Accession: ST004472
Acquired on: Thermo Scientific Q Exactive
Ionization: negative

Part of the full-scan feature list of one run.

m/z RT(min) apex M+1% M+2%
176.009 13.26 1.3e5 - -
250.981 13.26 1.1e5 - -
88.040 13.26 1.1e5 - -
247.990 13.26 1.1e5 - -
417.080 13.26 9.1e4 - -
281.073 13.26 8.9e4 - -
476.117 13.26 8.6e4 - -
156.998 13.26 8.5e4 - -
222.036 13.26 8.1e4 - -
341.094 13.26 7.2e4 - -
357.059 13.26 5.8e4 - -
342.065 13.26 5.6e4 - -
327.086 13.26 5.0e4 - -
425.123 13.26 4.3e4 - -
178.006 13.26 4.2e4 - -
167.997 13.26 4.2e4 - -
216.019 13.29 3.2e5 - -
275.056 13.29 2.3e5 - -
335.077 13.29 2.1e5 12 -
394.114 13.29 1.6e5 14 -
201.071 13.29 1.5e5 - -
293.015 13.29 1.5e5 - -
303.131 13.29 1.4e5 - -
400.131 13.29 1.0e5 - -
190.037 13.29 9.3e4 - -
356.171 13.29 7.1e4 - -
317.129 13.29 6.9e4 - -
416.096 13.29 6.2e4 - -
256.086 13.29 6.1e4 - -
535.154 13.29 5.4e4 - -
145.062 13.29 5.3e4 - -
233.991 13.29 4.1e4 - -
111.020 13.31 3.8e5 7 -
77.015 13.31 1.8e5 - -
158.043 13.31 9.7e4 - -
125.854 13.31 5.7e4 - -
314.945 13.31 4.3e4 - -
319.099 13.34 1.2e5 - -
200.041 13.34 9.4e4 - -
141.070 13.34 8.6e4 - -
316.052 13.34 7.8e4 - -
105.955 13.34 6.4e4 - -
252.978 13.34 5.3e4 - -
238.877 13.34 5.1e4 - -
196.061 13.34 4.4e4 - -
305.079 13.36 1.7e5 - -
385.131 13.36 1.4e5 - -
103.956 13.36 1.4e5 - -
398.123 13.36 1.1e5 - -
350.122 13.36 9.8e4 - -
237.109 13.36 9.7e4 - -
376.110 13.36 9.5e4 - -
214.039 13.36 8.8e4 - -
171.066 13.36 8.3e4 - -
302.118 13.36 6.8e4 - -
136.863 13.36 5.9e4 - -
125.944 13.36 5.7e4 - -
236.879 13.36 5.6e4 - -
293.028 13.36 5.3e4 - -
174.008 13.38 2.0e5 - -
205.867 13.38 1.6e5 - -
260.062 13.38 1.3e5 - -
165.019 13.38 8.5e4 - -
94.972 13.38 6.8e4 - -
221.800 13.38 4.5e4 - -
103.040 13.41 1.5e5 - -
338.004 13.41 1.2e5 - -
285.120 13.41 1.1e5 - -
162.068 13.41 9.7e4 - -
249.016 13.41 8.3e4 - -
369.993 13.41 7.8e4 - -
125.945 13.41 5.1e4 - -
440.102 13.41 4.8e4 - -
114.976 13.41 4.1e4 - -
217.835 13.43 2.0e5 - -
136.863 13.43 4.2e4 - -
100.040 13.43 4.2e4 - -
215.837 13.45 4.5e5 - -
212.834 13.45 3.4e5 - -
214.833 13.45 2.9e5 - -
232.924 13.45 1.1e5 - -
234.975 13.45 9.5e4 - -
221.030 13.45 9.5e4 - -
216.830 13.45 8.8e4 - -
112.040 13.45 5.8e4 - -
171.020 13.45 4.1e4 - -
246.041 13.48 9.3e4 - -
174.954 13.48 6.2e4 - -
196.994 13.50 3.9e5 - -
154.947 13.50 3.9e5 - -
118.041 13.50 2.3e5 - -
202.028 13.50 1.6e5 - -
160.025 13.50 1.3e5 - -
114.019 13.50 7.3e4 - -
332.111 13.50 4.5e4 - -
195.088 13.53 2.7e5 - -
232.979 13.53 1.6e5 - -
123.945 13.53 6.9e4 - -
76.012 13.53 6.1e4 - -
199.055 13.53 5.4e4 - -
